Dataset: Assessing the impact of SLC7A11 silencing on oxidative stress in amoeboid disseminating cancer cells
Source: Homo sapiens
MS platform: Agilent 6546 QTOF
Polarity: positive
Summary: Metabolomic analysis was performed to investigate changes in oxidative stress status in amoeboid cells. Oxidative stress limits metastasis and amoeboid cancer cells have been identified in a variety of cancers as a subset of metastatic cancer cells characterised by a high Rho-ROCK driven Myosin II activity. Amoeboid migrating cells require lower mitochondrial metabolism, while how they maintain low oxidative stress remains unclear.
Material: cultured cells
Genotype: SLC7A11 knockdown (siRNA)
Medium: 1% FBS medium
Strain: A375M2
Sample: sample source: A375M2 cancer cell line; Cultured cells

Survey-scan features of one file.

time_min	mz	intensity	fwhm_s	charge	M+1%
2.81	210.923	1.2e4	10	2	32
2.81	162.919	1.1e4	12	-	-
2.81	115.956	8.5e3	8	-	-
2.81	119.964	8.2e3	10	-	-
2.81	309.888	7.9e3	10	2	34
2.81	239.976	7.1e3	7	-	-
2.81	102.950	6.9e3	12	-	-
2.81	308.942	6.1e3	9	-	-
2.81	201.918	6.1e3	10	-	-
2.81	190.932	6.1e3	12	-	-
2.81	378.860	5.7e3	8	-	-
2.81	222.906	5.2e3	11	-	-
2.81	299.885	5.2e3	10	-	-
2.81	145.446	5.1e3	9	-	-
2.81	259.897	4.6e3	8	-	-
2.81	131.972	4.6e3	9	-	-
2.81	249.907	4.4e3	10	-	-
2.81	244.412	4.3e3	8	-	-
2.81	309.938	4.3e3	10	-	-
2.81	165.459	4.1e3	7	-	-
2.81	408.855	3.9e3	9	-	-
2.81	448.868	3.9e3	8	-	-
2.81	122.951	3.8e3	10	-	-
2.82	182.927	1.7e4	13	-	-
2.82	111.459	1.5e4	10	-	-
2.82	307.940	1.5e4	10	-	-
2.82	200.919	1.2e4	11	-	-
2.82	241.963	1.1e4	13	-	-
2.82	216.950	8.1e3	12	-	-
2.82	243.911	7.0e3	9	-	-
2.82	244.911	6.7e3	7	-	-
2.82	124.961	6.4e3	9	-	-
2.82	143.969	5.6e3	11	-	-
2.82	145.944	5.5e3	8	-	-
2.82	310.887	4.4e3	12	-	-
2.82	269.912	4.1e3	9	-	-
2.82	353.863	4.0e3	6	-	-
2.82	334.901	4.0e3	12	-	-
2.84	144.946	1.4e4	9	-	-
2.84	220.909	1.3e4	10	-	-
